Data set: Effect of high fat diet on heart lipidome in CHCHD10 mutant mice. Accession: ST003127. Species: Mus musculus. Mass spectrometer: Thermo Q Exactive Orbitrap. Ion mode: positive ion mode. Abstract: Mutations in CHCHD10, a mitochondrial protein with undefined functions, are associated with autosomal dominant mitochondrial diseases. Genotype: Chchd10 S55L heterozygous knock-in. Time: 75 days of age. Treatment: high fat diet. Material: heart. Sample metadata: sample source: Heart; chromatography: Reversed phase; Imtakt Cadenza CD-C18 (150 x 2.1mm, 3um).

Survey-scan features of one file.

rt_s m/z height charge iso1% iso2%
1320 694.7178 1.1e7 1 50 13
1326 671.5578 8.3e6 1 50 12
1327 640.5871 8.7e7 1 44 11
1327 666.6025 3.0e7 1 48 11
1327 645.5422 2.8e7 1 42 10
1327 614.5716 1.7e7 1 45 10
1327 341.3046 1.2e7 1 23 2
1327 339.2890 1.1e7 1 24 -
1327 619.5271 8.9e6 1 45 8
1327 579.5345 8.6e6 1 36 -
1329 605.5499 1.9e7 1 47 -
1330 670.6100 2.2e7 1 49 10
1330 581.5505 6.0e6 1 41 9
1331 648.6283 7.5e7 1 46 11
1331 630.6179 5.4e7 1 46 10
1334 622.6130 9.7e7 1 45 10
1334 604.6025 8.3e7 1 43 10
1334 644.5946 2.3e7 1 45 10
1339 846.2916 1.0e7 1 82 67
1342 744.5918 2.2e7 1 53 15
1343 727.5653 1.6e7 1 56 16
1347 814.6700 4.9e8 1 60 19
1347 647.5026 2.6e7 1 49 -
1347 624.6282 7.5e6 1 42 10
1347 797.6433 6.1e6 - - -
1347 819.6245 6.1e6 1 67 19
1350 636.6283 7.0e7 1 46 11
1351 618.6177 5.5e7 1 45 10
1352 623.5028 1.2e7 1 47 -
1352 647.4590 9.8e6 1 40 12
1353 798.6414 6.8e6 1 59 17
1354 920.3104 7.0e6 1 86 75
1357 599.5032 5.1e8 1 44 -
1357 602.5122 7.7e6 1 13 -
1360 668.6179 1.4e7 1 44 11
1360 642.6026 9.0e6 1 44 13
1360 649.5186 6.6e6 1 37 -
1360 607.5646 6.2e6 1 44 -
1361 625.5183 4.6e7 1 46 -
1364 650.6438 8.1e7 1 46 11
1364 632.6332 5.9e7 1 47 10
1367 994.3292 5.7e6 1 100 93
1371 601.5178 1.4e8 1 40 -
1372 627.5341 3.9e7 1 48 -
1382 882.7321 4.9e7 1 60 24
1384 812.6540 1.6e9 1 59 18
1384 713.5497 1.8e7 1 56 15
1384 645.4873 1.7e7 1 45 -
1384 603.4402 1.4e7 1 58 10
1384 868.7161 1.3e7 1 62 24
1384 896.7472 1.2e7 1 64 21
1384 577.4250 1.0e7 1 41 13
1384 591.4406 9.2e6 1 47 7
1384 455.3151 8.1e6 1 35 -
1384 399.2526 7.2e6 1 32 -
1385 795.6281 7.4e8 1 62 19
1385 855.6812 2.2e7 1 63 20
1385 535.3779 1.3e7 1 46 -
1385 467.3152 1.2e7 1 32 -
1385 854.7035 1.1e7 - - -
1385 671.5027 8.6e6 1 49 18
1385 523.3780 8.2e6 1 43 -
1385 441.2996 7.2e6 1 34 -
1385 853.6810 7.0e6 - - -
1385 777.6174 6.1e6 1 64 18
1386 839.6650 2.0e7 1 50 -
1386 509.3625 9.4e6 1 39 -
1386 659.5025 8.1e6 - - -
1387 817.6090 1.2e7 1 57 21
1387 828.6848 6.9e6 1 60 -
1392 603.5304 1.4e7 1 41 -
1400 837.5213 6.3e6 1 45 14
1401 577.5190 1.0e7 1 43 8
1407 944.7690 2.7e7 - - -
1407 798.6751 7.9e6 1 61 22
1409 918.7538 8.0e6 1 66 -
1410 968.7692 9.4e6 1 70 -
1413 880.7167 2.7e8 1 65 22
1413 863.6905 9.2e7 1 66 22
1413 885.6716 6.7e6 1 65 21
1415 766.6910 5.7e6 1 44 -
1416 996.7996 8.9e6 1 70 -
1417 970.7842 2.4e7 1 72 -
1417 945.7725 1.9e7 - - -
1417 818.7222 1.5e7 1 56 -
1417 792.7066 1.2e7 1 52 -
1418 844.7378 3.2e7 1 60 -
1418 788.6151 6.2e6 1 42 12
1418 786.5999 6.2e6 1 50 -
1419 901.7244 5.8e6 1 69 -
1421 896.7688 1.7e8 1 64 -
1421 870.7534 5.3e7 1 62 -
1421 894.7534 1.7e7 1 60 -
1421 868.7385 8.3e6 1 64 -
1423 920.7688 1.0e8 1 66 -
1423 946.7840 9.0e7 1 68 -
1429 922.7842 1.9e8 1 67 -
1429 972.7995 2.8e7 1 76 -
1429 998.8149 1.3e7 1 70 -
1429 927.7395 7.6e6 1 63 -
1432 768.7064 6.8e6 1 53 17
1433 794.7222 1.5e7 1 63 -
1434 846.7534 1.1e8 1 60 19
1434 820.7376 4.2e7 1 62 -
1436 898.7844 6.2e8 1 63 21
1436 872.7691 3.9e8 1 60 20
1436 903.7395 1.7e7 1 59 -
1436 982.8779 1.5e7 1 60 27
1436 877.7244 1.2e7 1 45 -
1436 968.8628 1.1e7 1 68 24
1436 956.8618 1.0e7 1 65 -
1436 942.8462 6.8e6 1 70 -
1436 768.6643 5.7e6 1 53 14
1439 948.7995 1.1e8 1 71 -
1439 974.8147 3.4e7 1 70 -
1442 808.7380 7.4e6 1 58 -
1444 860.7692 1.1e7 1 63 23
1445 950.8148 1.7e8 1 65 -
1445 886.7850 1.3e7 1 73 24
1445 955.7695 6.6e6 1 74 16
1446 924.7996 3.0e8 1 64 -
1446 1000.8303 1.4e7 1 71 -
1446 929.7551 1.1e7 1 68 -
1446 1008.8935 7.0e6 1 62 -
1446 912.8002 6.5e6 1 65 -
1448 834.7533 1.0e7 1 72 -
1450 829.7973 3.6e8 1 56 16
1450 828.7910 2.5e7 - - -
1450 570.5467 8.8e6 1 43 -
1451 913.8906 1.3e7 1 58 20
1451 899.8755 9.7e6 1 74 -
1452 822.7537 4.8e7 1 56 18
1453 900.8001 1.0e9 1 65 22
1453 874.7848 9.3e8 1 62 19
1453 944.8625 2.2e7 1 57 24
1453 970.8783 1.8e7 1 74 -
1453 601.5185 1.3e7 1 54 -
1453 918.8461 6.8e6 1 69 22
1454 848.7691 2.7e8 1 56 18
1454 958.8776 2.9e7 1 62 20
1454 984.8939 2.4e7 1 73 28
1454 905.7549 2.2e7 1 52 23
1454 796.7378 1.3e7 1 62 18
1454 932.8611 7.9e6 1 69 20
1454 575.5027 7.9e6 1 46 -
1454 906.7910 7.1e6 1 80 -
1454 930.8456 5.7e6 1 63 -
1456 976.8306 3.5e7 1 69 -
1456 879.7399 1.6e7 1 58 18
1456 1002.8456 9.9e6 1 82 -
1456 916.8280 5.6e6 1 67 -
1460 926.8150 2.0e8 1 63 -
1462 952.8304 1.5e8 1 67 -
1462 978.8459 3.2e7 1 75 -
1462 888.8005 2.7e7 1 64 22
1462 914.8156 1.5e7 1 67 -
1462 931.7711 7.8e6 1 54 -
1463 862.7850 1.7e7 1 60 -
1463 836.7691 9.5e6 1 61 23
1463 810.7538 7.3e6 1 64 19
1463 957.7854 6.3e6 1 60 18
1469 1004.8610 7.8e6 1 76 -
1470 928.8307 2.1e8 1 68 -
1470 603.5343 1.8e7 1 48 -
1471 902.8160 1.1e9 1 63 21
1471 876.8007 8.9e8 1 63 20
1471 908.8057 2.7e7 1 67 -
1471 986.9099 2.6e7 1 61 27
1471 960.8932 2.4e7 1 79 23
1471 946.8782 1.8e7 1 65 24
1471 934.8771 9.7e6 1 70 24
1471 920.8618 8.8e6 1 66 25
1472 850.7851 3.2e8 1 60 18
1472 907.7705 2.2e7 - - -
1472 972.8941 1.9e7 1 69 29
1472 577.5186 1.6e7 1 41 10
1472 881.7557 1.5e7 1 50 15
1472 934.8214 1.4e7 1 75 -
1472 551.5032 5.8e6 1 44 -
1474 824.7694 5.6e7 1 63 17
1474 882.7926 9.7e6 1 65 -
1476 714.6174 9.8e6 1 43 14
1477 908.7727 7.9e6 1 32 -
1477 918.8442 6.1e6 - - -
1480 954.8464 8.4e7 1 65 -
1480 910.8206 2.9e7 1 60 -
1480 980.8619 2.6e7 1 67 -
1481 916.8312 1.7e7 1 70 -
1481 884.8050 1.2e7 1 64 -
1482 890.8162 2.3e7 1 66 24
1482 864.8008 1.2e7 1 61 21
1483 838.7845 5.8e6 1 56 18
1487 886.8212 1.2e7 1 64 -
1488 369.3512 3.3e7 1 30 5
1488 690.6176 2.7e7 1 54 14
1488 860.8058 2.0e7 1 58 18
1489 834.7896 7.0e6 1 65 16
1491 930.8464 2.0e8 1 64 24
1491 956.8612 3.7e7 1 67 -
1491 988.9243 1.4e7 1 68 25
